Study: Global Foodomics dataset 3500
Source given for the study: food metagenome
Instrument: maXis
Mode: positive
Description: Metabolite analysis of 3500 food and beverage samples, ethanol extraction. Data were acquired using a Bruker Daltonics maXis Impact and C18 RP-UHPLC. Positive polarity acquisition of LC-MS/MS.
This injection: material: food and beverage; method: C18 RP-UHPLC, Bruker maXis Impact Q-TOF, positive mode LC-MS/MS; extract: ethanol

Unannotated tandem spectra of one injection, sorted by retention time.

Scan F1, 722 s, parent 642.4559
strong (>30%): 642.452
medium (5-30%): 317.191 640.411 640.911
weak (<5%): 301.211 370.231 404.214 639.417

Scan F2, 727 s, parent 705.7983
strong (>30%): 705.800
medium (5-30%): 686.801 687.144 687.476 690.466 690.795
weak (<5%): 687.813 690.131

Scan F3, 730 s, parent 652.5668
strong (>30%): 652.566
weak (<5%): 135.002 649.427

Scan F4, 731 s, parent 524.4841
strong (>30%): 522.599
medium (5-30%): 175.148 185.135 318.316 432.420 521.303 524.487
weak (<5%): 137.130 147.115 173.134 177.159 241.196 332.328 522.506

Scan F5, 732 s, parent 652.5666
strong (>30%): 652.564

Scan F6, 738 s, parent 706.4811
strong (>30%): 706.484
weak (<5%): 438.788 481.306 690.469 690.796

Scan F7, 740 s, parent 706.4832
strong (>30%): 706.484
weak (<5%): 186.124 380.748 438.294 467.308 690.144 690.467 690.804

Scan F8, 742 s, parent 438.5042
strong (>30%): 438.504
weak (<5%): 135.003 436.479

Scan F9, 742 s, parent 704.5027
strong (>30%): 226.947 409.268 438.288 447.293

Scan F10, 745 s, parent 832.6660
strong (>30%): 832.666
weak (<5%): 832.476

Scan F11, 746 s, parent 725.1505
strong (>30%): 725.148
medium (5-30%): 685.404 685.439 706.151 706.482 709.815
weak (<5%): 423.767 475.285 706.827 709.486 710.148 722.458

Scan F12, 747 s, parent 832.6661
strong (>30%): 832.666
weak (<5%): 832.399

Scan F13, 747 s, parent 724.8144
strong (>30%): 724.816
medium (5-30%): 685.437 706.152 709.819 710.148
weak (<5%): 452.288 481.808 706.495 710.496 721.475

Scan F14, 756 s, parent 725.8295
strong (>30%): 725.829
medium (5-30%): 685.436 686.446 706.498
weak (<5%): 704.973

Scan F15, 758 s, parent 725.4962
strong (>30%): 725.496
medium (5-30%): 685.436
weak (<5%): 686.442

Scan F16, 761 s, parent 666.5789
strong (>30%): 666.581
weak (<5%): 311.299 510.548 663.462

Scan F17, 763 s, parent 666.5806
strong (>30%): 666.581
weak (<5%): 311.295 510.563 664.444

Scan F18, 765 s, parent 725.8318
strong (>30%): 725.830
medium (5-30%): 357.165 685.435
weak (<5%): 339.152 467.312 496.330 554.869 666.597 686.438

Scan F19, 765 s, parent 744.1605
strong (>30%): 744.162
medium (5-30%): 135.006 184.074 725.494 725.828 726.491

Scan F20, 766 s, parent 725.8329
strong (>30%): 725.829
weak (<5%): 186.121 339.154 357.163 438.293 467.311 685.437 686.443 705.459

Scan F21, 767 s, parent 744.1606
strong (>30%): 744.160
medium (5-30%): 184.075 725.495 725.826 726.504

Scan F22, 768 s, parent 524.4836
strong (>30%): 522.598
medium (5-30%): 133.099 171.118 318.317 332.332 370.349 492.458 524.483
weak (<5%): 185.132 201.164 381.329 522.513

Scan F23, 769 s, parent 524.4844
strong (>30%): 522.596
medium (5-30%): 147.117 189.166 197.135 241.192 269.224 270.313 318.316 492.463 524.483
weak (<5%): 133.101 173.134 187.150 306.318

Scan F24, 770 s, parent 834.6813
strong (>30%): 834.682
weak (<5%): 832.650

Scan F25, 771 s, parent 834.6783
strong (>30%): 834.680
weak (<5%): 832.658

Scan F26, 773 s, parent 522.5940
strong (>30%): 522.597
medium (5-30%): 520.584
weak (<5%): 175.147 381.330 519.335

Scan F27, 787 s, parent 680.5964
strong (>30%): 680.595
medium (5-30%): 184.073
weak (<5%): 184.041 185.080 677.407 678.411

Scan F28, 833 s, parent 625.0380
strong (>30%): 622.029
medium (5-30%): 540.006 623.032
weak (<5%): 477.990
